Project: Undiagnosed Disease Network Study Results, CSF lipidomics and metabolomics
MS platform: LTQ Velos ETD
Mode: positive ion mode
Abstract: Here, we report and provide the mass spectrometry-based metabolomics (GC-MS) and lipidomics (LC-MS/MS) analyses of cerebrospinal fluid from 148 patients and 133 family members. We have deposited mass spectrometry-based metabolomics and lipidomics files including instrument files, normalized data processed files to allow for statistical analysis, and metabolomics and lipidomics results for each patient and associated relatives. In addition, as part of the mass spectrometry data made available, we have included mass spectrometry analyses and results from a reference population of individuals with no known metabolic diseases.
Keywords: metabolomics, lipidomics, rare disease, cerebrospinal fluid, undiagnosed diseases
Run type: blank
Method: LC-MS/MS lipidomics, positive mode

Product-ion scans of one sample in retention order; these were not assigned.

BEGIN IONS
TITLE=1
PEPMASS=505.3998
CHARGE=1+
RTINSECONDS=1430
121.8739 32
149.0447 100
155.8264 33
177.0725 34
283.0472 65
283.7397 34
298.0382 32
406.3901 39
417.0364 54
424.0796 34
436.8799 33
END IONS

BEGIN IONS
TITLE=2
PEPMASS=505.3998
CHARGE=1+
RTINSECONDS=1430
221.1674 35
223.1385 20
253.1020 22
281.0840 89
282.0521 28
283.1453 90
284.2316 15
291.2708 12
299.0749 27
301.1132 22
324.3611 11
335.0840 11
340.9166 16
342.8720 28
347.2761 10
360.3475 12
363.3497 14
389.1283 27
390.2392 10
415.2506 13
417.0882 85
418.0790 10
419.9630 21
421.1389 15
445.2972 53
446.3914 19
447.2823 26
461.4053 22
463.2443 15
467.5613 10
469.2540 22
487.2469 98
488.3252 30
491.9371 18
496.2330 26
497.0819 100
END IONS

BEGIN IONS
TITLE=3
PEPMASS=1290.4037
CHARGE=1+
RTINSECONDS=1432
393.9528 15
544.1438 19
777.4435 35
872.8497 9
902.1670 13
934.2928 35
944.4449 15
962.2385 27
994.1766 21
1032.1414 18
1034.5602 17
1040.0206 9
1069.2212 15
1073.9453 13
1092.0154 15
1099.0045 11
1115.1960 39
1118.0563 43
1122.9944 18
1127.5826 10
1129.0079 29
1140.7695 15
1196.4368 100
1200.7937 27
1203.2699 33
1206.0392 11
1210.9875 14
1226.3185 48
1227.0931 17
1231.3494 14
1233.6061 20
1236.9385 10
1260.5986 17
1272.8523 31
1274.0278 81
1275.1151 43
END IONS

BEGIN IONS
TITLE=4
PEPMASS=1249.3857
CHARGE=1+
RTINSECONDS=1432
281.2785 16
355.3052 12
357.0406 11
429.2134 9
430.2797 9
503.0806 26
504.4821 26
595.1880 12
611.2501 15
653.3094 9
851.7930 10
865.3889 11
880.0480 28
961.2189 12
1000.0828 11
1022.3685 10
1074.7031 15
1087.2561 19
1088.0260 17
1127.2472 16
1162.2299 100
1165.5261 35
1187.2891 65
1190.7513 17
1192.9175 19
1199.5554 10
1201.4370 14
1202.6083 15
1206.0208 17
1206.9988 11
1208.5878 11
1211.1841 17
1214.2281 30
1214.8853 16
1217.4520 16
1232.6616 48
END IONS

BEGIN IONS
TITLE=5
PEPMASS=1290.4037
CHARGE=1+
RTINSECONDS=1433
354.1623 14
542.8974 13
601.4148 30
725.6618 21
827.5538 30
841.5312 55
862.5863 25
877.3820 19
907.6775 39
943.0216 31
975.7949 61
1051.7163 7
1114.2019 36
1145.8811 35
1187.4794 56
1189.1981 6
1200.8810 8
1205.8179 53
1227.1244 43
1230.3345 95
1231.1339 73
1232.0436 15
1233.6664 54
1238.0187 89
1242.1007 62
1246.1077 15
1248.1669 13
1253.1599 44
1254.6145 66
1260.6781 58
1272.2482 100
1273.3794 51
END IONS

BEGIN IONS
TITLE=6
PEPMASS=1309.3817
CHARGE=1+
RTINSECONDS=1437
270.8749 4
280.9678 12
295.1983 6
327.1228 3
341.0913 4
342.0470 4
355.0641 33
356.1486 14
357.0541 15
369.3331 3
371.0886 17
417.2104 3
429.1159 56
430.1425 22
431.1715 13
503.1364 35
504.0336 12
504.9639 17
576.9767 7
578.0118 8
579.0984 3
802.8038 3
965.3918 5
1023.2860 10
1037.1722 9
1221.3527 14
1222.0286 6
1244.6344 5
1245.3851 9
1258.2792 10
1259.2114 6
1260.3134 36
1261.2947 100
1275.1477 33
1291.8043 3
1293.4594 3
END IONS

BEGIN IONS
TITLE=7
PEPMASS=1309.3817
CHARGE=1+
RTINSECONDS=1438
281.0489 18
282.1587 9
325.1405 4
327.0181 4
341.0526 21
342.2007 2
355.0952 44
356.0414 15
369.0404 3
371.1454 6
415.0943 6
429.2116 43
430.1183 13
446.1713 3
503.2537 36
504.2387 16
539.2830 4
578.0628 3
815.4495 4
945.9312 4
963.6818 2
1051.1765 6
1085.2366 3
1128.5443 2
1131.0881 3
1220.8352 8
1224.3386 3
1243.7180 7
1244.4706 3
1257.2808 3
1258.6597 18
1259.5686 54
1260.4465 100
1273.7368 25
1274.5199 12
END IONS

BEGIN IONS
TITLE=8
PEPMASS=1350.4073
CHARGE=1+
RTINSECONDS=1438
421.2806 31
684.6945 91
1148.2975 100
1262.2252 40
1290.8903 48
1292.1724 36
1297.5679 21
1301.9708 39
1314.5081 23
1331.6058 32
1332.9677 38
END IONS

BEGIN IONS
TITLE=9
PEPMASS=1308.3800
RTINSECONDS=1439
280.9707 17
299.0571 3
325.0487 9
341.0884 12
355.1245 52
371.1229 4
429.0549 76
445.1540 7
447.0724 4
503.1050 26
577.2448 17
651.3506 4
862.1777 3
878.3423 4
963.0225 2
997.8587 4
1012.0776 3
1021.3508 2
1026.2515 2
1037.0038 5
1051.1890 2
1111.3103 3
1132.6718 5
1174.5645 3
1219.9146 6
1223.1246 2
1243.2340 7
1247.9484 2
1257.9392 18
1259.1687 100
1273.4707 16
END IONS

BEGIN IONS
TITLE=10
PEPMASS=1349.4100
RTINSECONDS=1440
369.4130 17
697.6043 27
891.0477 35
967.2059 12
979.3729 30
989.2835 25
1002.7762 10
1045.1699 21
1047.6211 25
1052.1106 26
1079.2104 41
1090.0366 16
1093.8600 77
1099.3040 33
1122.8737 37
1162.4661 13
1192.9769 6
1203.6556 65
1257.9579 61
1261.1210 57
1264.7366 20
1266.6473 11
1275.8141 14
1281.7155 14
1284.7312 47
1286.6412 51
1289.2389 23
1291.5691 32
1298.1606 31
1311.4926 8
1312.9507 67
1314.3518 55
1331.0162 53
1332.0875 100
1346.4720 26
1347.6914 31
END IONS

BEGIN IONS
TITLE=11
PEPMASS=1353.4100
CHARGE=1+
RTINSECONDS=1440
416.7831 21
489.3484 69
504.0417 13
536.0580 58
791.7971 27
803.3500 19
832.7515 66
835.2914 26
863.0830 24
918.4525 100
919.5441 14
949.4158 20
1029.0048 37
1044.9607 13
1123.1193 62
1130.8350 84
1171.6844 69
1174.3435 46
1191.0264 32
1200.0964 21
1215.8542 55
1249.2264 56
1264.2178 52
1265.0424 37
1265.9077 65
1294.7639 19
1296.0710 70
1298.9326 36
1302.7346 28
1304.1128 28
1326.5836 9
1331.2301 74
1334.8414 28
1335.7610 16
1337.3717 28
END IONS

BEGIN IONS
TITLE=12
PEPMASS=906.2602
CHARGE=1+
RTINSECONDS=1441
147.0658 14
149.0450 41
167.0558 5
207.0325 14
209.0118 2
221.0846 73
225.0431 35
239.0954 20
266.9992 15
281.0515 53
285.0101 25
295.1036 4
299.0618 30
324.9867 3
326.9665 5
341.0182 84
344.9768 8
355.0702 100
359.0289 54
400.9850 20
415.0369 20
418.9962 5
429.0892 32
475.0042 5
489.0569 2
END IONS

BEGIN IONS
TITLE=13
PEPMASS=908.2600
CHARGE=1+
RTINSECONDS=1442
147.0658 22
149.0451 63
207.0325 19
221.0847 100
222.0853 22
223.0808 20
225.0432 44
239.0953 24
266.9995 16
281.0516 61
282.0522 19
283.0491 18
285.0103 30
286.0106 9
287.0078 9
299.0621 35
300.0627 12
301.0600 11
341.0183 82
342.0189 38
343.0167 42
355.0705 95
356.0712 47
357.0684 50
359.0291 54
360.0298 25
361.0268 31
400.9853 14
401.9854 9
402.9834 13
415.0367 16
416.0383 9
417.0353 13
429.0893 24
430.0900 15
431.0874 22
END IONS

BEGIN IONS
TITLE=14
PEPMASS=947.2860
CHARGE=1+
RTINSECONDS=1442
371.2794 18
468.4102 30
507.0684 52
528.5462 11
625.6844 43
627.5048 33
648.8613 32
671.6246 23
673.3828 55
710.3072 25
731.5173 38
817.5409 13
827.7003 23
831.1114 41
837.5281 27
853.3064 35
865.8677 36
871.7791 31
883.7547 13
884.7991 7
886.2374 18
889.3388 22
898.7789 48
903.8026 6
908.3610 24
909.1566 22
910.6638 33
912.1713 71
920.7332 23
928.9337 100
929.8297 63
930.8533 59
934.8645 67
937.4933 48
945.3736 71
END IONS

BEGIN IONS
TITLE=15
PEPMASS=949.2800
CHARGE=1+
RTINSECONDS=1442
269.1647 50
281.1998 23
340.9866 11
355.1356 62
371.1508 32
399.3344 9
429.1260 22
441.1133 30
544.8135 45
546.8157 29
551.4158 8
623.4832 47
864.6567 30
867.4142 26
880.2820 33
889.2457 18
910.8536 39
914.7967 33
920.9755 66
923.8041 35
931.7877 100
932.8587 47
END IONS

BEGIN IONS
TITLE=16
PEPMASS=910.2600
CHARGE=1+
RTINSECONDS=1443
147.0655 28
149.0450 71
151.0414 20
207.0327 19
221.0846 96
222.0852 37
223.0806 47
225.0431 47
226.0432 18
227.0398 22
239.0956 26
281.0514 49
282.0513 23
283.0486 44
285.0102 26
287.0066 16
299.0625 31
300.0625 15
301.0598 21
341.0180 70
342.0186 49
343.0153 75
344.0152 23
355.0704 68
356.0714 64
357.0677 100
358.0681 28
359.0307 40
360.0293 25
361.0273 52
362.0281 18
402.9822 19
417.0358 18
430.0891 19
431.0866 28
432.0905 15
END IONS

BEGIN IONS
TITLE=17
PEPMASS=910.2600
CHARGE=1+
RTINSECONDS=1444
221.0941 3
222.1928 2
223.1211 2
251.0590 2
267.0690 4
267.9746 3
269.0099 3
270.0291 2
281.0764 7
282.0001 5
283.1063 9
285.1043 3
326.9743 3
341.0186 13
341.9930 8
342.9917 22
344.0784 6
345.0142 4
355.0483 29
356.0679 25
357.0661 47
358.0487 19
359.0241 12
360.0323 2
360.9651 4
429.0928 43
430.0917 51
431.0786 100
432.0864 44
433.0635 36
505.1747 8
506.1290 5
507.1318 4
654.3010 2
892.1178 4
893.2103 13
END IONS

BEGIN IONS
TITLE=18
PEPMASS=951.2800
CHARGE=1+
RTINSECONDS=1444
355.2336 61
533.1376 21
577.6845 29
669.8401 13
858.6284 15
863.8624 64
866.7078 25
887.5593 55
891.4727 17
893.6404 42
907.7976 47
909.7777 67
912.0104 100
914.0557 10
915.1260 56
916.4749 11
919.0023 52
930.7976 23
932.4136 27
933.7078 51
934.4144 16
END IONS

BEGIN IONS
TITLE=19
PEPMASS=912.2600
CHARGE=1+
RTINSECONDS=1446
149.0445 74
221.0859 85
223.0797 57
343.0164 94
357.0688 75
358.0681 100
361.0291 63
896.1901 77
897.1918 77
END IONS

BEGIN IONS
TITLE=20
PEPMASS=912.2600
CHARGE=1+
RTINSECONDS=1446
221.0841 4
267.1299 5
269.0433 8
270.0116 4
270.9959 4
281.1538 6
282.1241 7
283.0332 13
283.9944 5
285.0581 7
341.1412 9
342.0800 11
343.0071 20
344.0544 16
345.0278 14
355.0961 21
356.1067 28
357.0956 55
358.1207 36
359.0872 33
360.0610 11
361.1499 7
363.1181 3
429.1074 20
430.1677 42
431.1151 100
432.1040 95
433.1011 94
434.0958 33
435.1062 17
505.1365 7
506.1360 5
507.2338 8
508.1300 3
894.4498 7
895.2955 17
END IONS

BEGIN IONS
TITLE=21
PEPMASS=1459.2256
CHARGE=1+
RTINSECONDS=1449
1161.0596 8
1175.0449 3
1233.9171 7
1235.0115 16
1247.2238 2
1248.1971 9
1249.0393 24
1262.2477 3
1263.1998 5
1321.0680 3
1322.1504 11
1323.1467 52
1335.4089 6
1336.3282 31
1337.1005 100
1352.1553 8
1353.0945 31
1410.2627 14
1411.1093 52
1425.0435 13
1426.0815 3
1427.0782 17
1442.0223 3
1442.9998 8
END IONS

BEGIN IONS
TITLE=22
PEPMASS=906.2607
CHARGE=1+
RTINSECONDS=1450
147.0657 17
149.0450 46
161.1017 2
167.0555 3
207.0323 17
209.0137 3
221.0846 81
225.0431 39
239.0953 21
266.9992 12
281.0516 61
285.0100 23
295.1014 5
299.0619 33
324.9865 2
326.9662 6
341.0182 96
344.9767 6
355.0702 100
359.0290 56
400.9850 20
406.9655 2
415.0372 22
418.9949 4
429.0896 33
475.0025 6
END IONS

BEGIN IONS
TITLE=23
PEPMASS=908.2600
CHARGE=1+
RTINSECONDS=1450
147.0656 24
149.0448 61
150.0444 8
207.0326 14
221.0844 100
222.0844 23
223.0811 13
225.0430 48
226.0416 10
239.0956 22
267.0001 15
281.0513 63
282.0516 19
283.0483 22
285.0101 33
287.0063 9
299.0620 36
301.0587 8
341.0179 85
342.0176 37
343.0162 49
344.9759 9
355.0699 91
356.0707 44
357.0681 56
359.0288 54
360.0288 27
361.0252 24
400.9850 12
402.9797 12
415.0369 14
416.0399 10
417.0372 11
429.0898 29
430.0877 13
431.0883 21
END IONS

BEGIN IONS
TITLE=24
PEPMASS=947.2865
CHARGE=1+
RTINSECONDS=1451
357.1373 28
441.2373 45
577.3721 11
673.5753 20
690.3835 50
719.3686 19
826.2984 24
840.8813 35
862.4916 55
887.6501 23
888.6957 49
889.3839 33
897.7973 22
901.4719 36
903.8334 14
908.6661 46
918.5150 21
921.0483 10
923.6254 28
926.5629 9
928.6368 36
929.8058 100
930.6564 72
END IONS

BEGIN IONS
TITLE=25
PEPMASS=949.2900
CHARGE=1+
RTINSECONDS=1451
355.0164 40
385.2787 23
429.1842 27
480.7531 22
489.3789 17
582.3647 49
629.6857 33
685.5912 46
717.1988 49
762.6172 76
849.5600 51
861.7705 33
864.1904 41
877.8654 16
889.8003 100
902.6364 25
932.6625 60
END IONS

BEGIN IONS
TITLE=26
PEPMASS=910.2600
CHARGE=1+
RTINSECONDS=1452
147.0652 32
149.0449 91
151.0418 16
207.0314 29
221.0846 94
222.0847 47
223.0801 53
225.0426 55
226.0441 17
227.0395 22
239.0959 22
266.9978 19
281.0510 50
282.0522 36
283.0484 54
285.0105 28
286.0091 17
287.0081 17
299.0616 44
300.0623 19
301.0602 33
341.0182 75
342.0186 69
343.0157 95
344.0147 23
355.0704 69
356.0714 61
357.0676 100
358.0675 36
359.0273 30
360.0284 34
361.0268 64
362.0242 22
417.0334 22
431.0871 39
432.0881 24
END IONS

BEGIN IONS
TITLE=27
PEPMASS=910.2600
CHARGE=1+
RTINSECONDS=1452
207.0377 2
267.0685 6
268.0680 3
268.9202 3
280.9909 10
282.1062 3
283.1026 7
284.0421 4
285.1130 4
325.0237 3
325.8639 2
327.0129 4
340.9772 11
342.0475 10
343.0203 22
344.0009 3
345.0725 6
355.1202 29
356.1508 29
357.0597 49
358.1528 19
359.1152 16
360.1372 4
361.0758 6
429.1636 38
430.0558 42
431.1155 100
432.0724 54
433.1237 40
505.1387 4
507.1530 4
654.1892 3
655.2156 3
863.7804 3
892.0266 6
893.1851 21
END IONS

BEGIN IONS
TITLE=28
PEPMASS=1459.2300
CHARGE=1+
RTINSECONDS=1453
1011.9866 2
1146.1750 4
1159.0746 2
1160.0542 10
1174.1101 4
1233.0914 6
1234.1064 18
1246.9308 6
1248.0518 26
1261.2102 3
1262.1447 10
1321.2460 9
1322.0668 45
1322.7479 3
1334.9609 14
1336.1031 100
1337.1711 2
1351.3206 9
1352.1190 22
1409.2441 11
1410.1442 60
1423.6572 3
1424.2595 10
1425.3092 3
1426.2751 19
1441.4801 6
1442.1738 14
END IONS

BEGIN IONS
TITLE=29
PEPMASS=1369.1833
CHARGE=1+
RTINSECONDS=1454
1248.9952 27
1263.2581 3
1336.6445 38
1337.2559 100
1352.9880 18
END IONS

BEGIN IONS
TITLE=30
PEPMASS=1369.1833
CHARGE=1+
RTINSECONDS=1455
1160.0248 3
1174.0620 3
1247.0444 2
1248.0365 15
1335.9868 100
1336.6569 4
1352.0670 13
END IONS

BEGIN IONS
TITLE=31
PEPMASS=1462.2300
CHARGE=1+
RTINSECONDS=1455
1162.0120 3
1163.1113 3
1174.9088 2
1176.1274 3
1235.0868 2
1236.0336 4
1237.0730 20
1249.1752 4
1250.1998 9
1251.0314 17
1263.8168 3
1265.0468 6
1323.1309 5
1324.0945 13
1325.0452 48
1337.1129 8
1338.1807 27
1339.1062 100
1339.9834 3
1352.8207 3
1354.4174 8
1355.1544 19
1412.9318 77
1413.6892 4
1426.5089 4
1427.2603 18
1428.5471 5
1429.2415 9
1444.9270 9
1445.5344 4
END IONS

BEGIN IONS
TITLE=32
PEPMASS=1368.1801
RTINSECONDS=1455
1159.1329 3
1247.0135 21
1333.9557 6
1335.1013 100
1350.4330 2
1351.2504 11
END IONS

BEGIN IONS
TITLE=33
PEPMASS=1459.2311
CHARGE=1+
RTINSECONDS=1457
1102.1692 2
1147.2399 2
1148.2208 3
1161.3130 9
1162.1984 5
1175.2672 2
1176.2656 4
1234.0845 3
1235.2286 7
1236.1279 23
1247.2108 2
1248.1261 4
1249.1472 13
1250.1893 32
1264.3256 4
1323.1143 22
1324.1726 64
1336.1930 12
1337.6378 58
1338.2454 100
1338.9075 6
1352.4346 3
1353.2875 9
1354.1761 30
1412.0664 75
1425.4197 11
1426.3406 28
1427.4332 8
1428.3185 19
1443.1062 3
1444.2308 14
END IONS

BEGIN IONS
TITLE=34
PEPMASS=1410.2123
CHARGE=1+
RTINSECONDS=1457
623.1467 3
818.1702 4
906.2271 6
1025.2799 6
1057.0155 5
1062.9224 3
1071.0408 8
1093.5055 5
1146.9719 2
1174.8921 2
1205.2925 4
1208.6410 4
1227.9608 9
1235.2393 8
1249.1010 27
1261.5571 12
1294.0884 13
1307.2318 25
1322.4471 14
1323.3293 100
1350.5354 8
1353.2672 6
1357.3174 6
1364.1265 10
1374.7844 7
1380.8665 27
1393.0570 13
1394.1423 52
1394.9767 3
END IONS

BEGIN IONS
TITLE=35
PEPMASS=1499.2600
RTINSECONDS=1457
731.1802 19
849.6984 34
1161.0225 46
1168.3094 13
1211.8521 43
1263.0232 13
1270.9297 11
1354.8409 56
1359.8904 12
1382.9801 91
1409.0065 24
1410.9556 12
1413.8885 74
1423.5093 17
1449.1387 13
1450.3334 100
1456.0875 35
1463.6196 19
1481.1312 84
1482.1646 48
END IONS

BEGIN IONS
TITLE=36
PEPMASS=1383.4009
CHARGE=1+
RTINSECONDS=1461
316.0069 3
327.1188 8
341.0597 12
342.1586 4
355.1458 34
356.0492 7
357.0974 9
371.2937 4
429.1601 40
430.0074 31
430.9753 22
446.3006 5
503.1691 35
504.1322 18
505.1146 6
519.1951 3
578.3341 4
667.2708 3
874.5770 3
875.2832 3
1096.0156 2
1097.2950 7
1113.2738 3
1126.8419 4
1127.4965 4
1133.9572 2
1295.8517 3
1296.5217 3
1315.3922 4
1319.2880 2
1333.3533 15
1334.5721 66
1335.4283 100
1336.1029 2
1348.2982 9
1349.4047 33
END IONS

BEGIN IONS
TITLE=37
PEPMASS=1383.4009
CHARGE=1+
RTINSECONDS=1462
281.3264 3
341.0770 20
343.8344 2
355.1644 17
356.0668 11
370.1012 4
371.8493 7
416.1917 3
429.1675 33
430.1793 18
445.2684 6
502.5927 2
503.1956 12
504.2561 20
575.9928 3
577.2727 11
578.2308 3
799.7123 3
814.8884 3
873.1837 3
904.0402 3
1020.3695 3
1071.4685 2
1093.5220 3
1096.2263 6
1133.0563 3
1318.1387 5
1322.2893 2
1332.5481 11
1333.6453 53
1334.3363 100
1346.6462 3
1348.2018 25
1348.8175 4
1350.3214 4
END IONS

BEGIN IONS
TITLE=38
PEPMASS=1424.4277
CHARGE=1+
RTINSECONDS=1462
327.0028 17
1053.2499 9
1077.9430 69
1128.9097 9
1175.0981 29
1205.8560 12
1241.7794 6
1246.7494 18
1263.0421 37
1307.9785 15
1333.2098 51
1337.0769 100
1344.0027 11
1361.8522 13
1364.6166 12
1373.1310 21
1374.9149 33
1407.2856 14
1411.2539 19
END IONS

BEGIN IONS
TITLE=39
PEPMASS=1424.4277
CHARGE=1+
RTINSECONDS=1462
355.2580 33
383.3287 17
549.0093 16
601.8148 26
1004.3357 8
1108.4427 14
1172.8937 31
1174.2980 36
1188.2374 8
1248.2809 14
1250.1895 52
1261.1456 19
1262.3490 8
1311.7861 30
1335.7399 100
1336.5095 18
1366.5054 14
1376.2268 7
1386.1448 26
1393.0540 18
1397.0015 12
1398.3154 11
1405.8564 40
END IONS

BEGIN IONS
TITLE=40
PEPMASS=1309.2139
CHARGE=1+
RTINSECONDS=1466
1101.2067 5
1115.1237 4
1187.6569 3
1188.5999 5
1189.2015 26
1203.3649 2
1275.9891 6
1277.1608 100
1292.5239 5
1293.2211 22
END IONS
